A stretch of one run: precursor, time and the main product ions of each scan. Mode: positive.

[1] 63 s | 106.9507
70.066 4
71.069 76
72.053 100
78.956 26
89.074 6
89.079 42
106.951 3

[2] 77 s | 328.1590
70.066 10
110.072 3
118.087 7
119.090 4
123.011 4
203.082 3
210.080 84
211.083 100
292.129 4
310.140 4

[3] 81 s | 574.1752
144.993 7
185.042 8
203.053 18
232.061 100
365.105 58

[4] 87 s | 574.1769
144.993 10
185.042 9
186.046 4
203.053 21
204.056 9
210.079 3
232.061 100
233.064 61
365.105 35
366.109 57

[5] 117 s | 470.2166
86.097 62
88.076 3
123.011 3
130.050 3
148.060 17
210.079 100
261.144 52

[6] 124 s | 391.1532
70.065 3
72.081 2
86.097 3
88.076 4
125.007 4
187.039 3
210.080 30
211.083 23
212.074 100
292.124 2

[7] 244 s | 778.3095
126.055 4
138.055 15
139.059 4
152.057 100
153.061 17
154.061 3
168.066 5
186.076 3
204.087 10
205.090 3

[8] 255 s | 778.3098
126.055 3
138.055 16
139.058 3
152.057 100
153.061 19
154.061 3
186.076 3
204.087 10
205.090 4
270.110 4

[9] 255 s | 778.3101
126.055 3
138.055 13
139.059 4
152.057 100
153.061 21
154.063 4
168.066 5
186.076 4
204.087 8
270.108 4

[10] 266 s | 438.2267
70.066 100
210.079 13
229.155 100

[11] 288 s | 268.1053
84.081 4
136.062 100
152.057 34
169.098 3
181.067 3
209.093 4
222.112 3
222.161 3
240.105 4
268.102 14

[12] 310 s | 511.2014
70.066 4
72.082 4
86.097 5
138.055 21
180.063 31
185.166 6
204.088 8
210.080 5
239.101 39
267.095 100

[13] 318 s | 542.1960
70.066 9
129.102 2
163.084 4
180.063 31
183.149 5
211.145 4
239.100 39
267.095 100
298.090 3
343.199 4

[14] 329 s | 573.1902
206.027 3
208.058 5
209.062 5
226.069 17
227.072 8
298.090 100
299.093 93
400.850 3
409.313 3
571.533 3

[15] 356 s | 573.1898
70.066 4
81.949 3
96.963 3
201.997 3
208.059 6
209.062 4
226.068 18
227.072 9
298.090 94
299.093 100

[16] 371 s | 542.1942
70.066 6
163.085 2
180.063 28
239.100 33
267.095 100
298.083 2

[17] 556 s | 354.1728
81.071 9
95.086 14
109.102 55
119.086 9
151.075 13
177.091 10
215.143 10
233.154 100
308.168 24
354.171 88

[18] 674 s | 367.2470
71.086 17
79.055 11
81.070 13
97.102 15
99.081 13
107.086 11
125.096 14
275.200 16
293.211 100
367.246 55

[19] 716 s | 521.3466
79.055 12
81.071 16
93.070 12
95.086 18
97.102 12
107.086 13
109.101 16
309.206 13
503.332 19
521.340 100

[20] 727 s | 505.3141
81.071 12
86.097 8
91.055 6
95.086 12
109.101 7
119.086 6
123.042 10
123.117 5
487.299 7
505.308 100

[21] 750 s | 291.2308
79.055 12
81.070 13
93.070 24
95.086 9
107.086 15
119.086 9
121.101 12
135.117 10
149.132 9
291.230 100

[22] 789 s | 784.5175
86.097 22
125.000 13
125.096 3
184.073 100

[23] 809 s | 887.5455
79.055 10
81.070 20
95.086 11
107.086 18
109.102 20
125.096 11
351.213 12
757.445 10
799.449 13
887.541 100

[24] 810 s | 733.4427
81.070 71
95.086 91
107.086 61
109.101 87
119.085 69
123.042 54
184.074 100
395.192 61
439.358 54
647.394 60

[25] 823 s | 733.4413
85.029 77
95.086 74
109.102 93
123.042 96
184.073 87
195.099 100
269.136 74
302.855 75
335.220 72
647.359 98

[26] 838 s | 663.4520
91.055 3
147.117 6
251.046 9
327.078 92
383.140 56
439.203 77
495.266 100
551.328 87
607.391 57
663.458 20

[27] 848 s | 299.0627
119.008 12
123.042 10
124.938 21
126.942 16
132.040 12
156.964 39
158.968 37
188.066 15
255.080 12
260.050 100

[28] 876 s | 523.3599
83.054 34
83.086 34
95.086 44
123.042 96
124.109 37
137.057 41
223.094 52
312.779 41
497.085 100

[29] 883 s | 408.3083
81.019 100
94.027 43
140.032 14
150.089 14
164.105 15
206.151 14
221.175 18
236.162 19
250.178 88
266.173 26

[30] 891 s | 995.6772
79.055 12
81.070 23
91.055 16
93.070 16
95.086 14
109.102 10
333.203 14
335.219 15
683.446 14
995.677 100

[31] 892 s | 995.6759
79.055 10
81.071 16
91.055 9
93.070 13
95.086 15
107.086 14
109.101 9
335.219 13
683.444 16
995.678 100

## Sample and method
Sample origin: Streptomyces clavuligerus
MS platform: Q Exactive
Extract: methanol
Genotype: nocE overexpression
Title: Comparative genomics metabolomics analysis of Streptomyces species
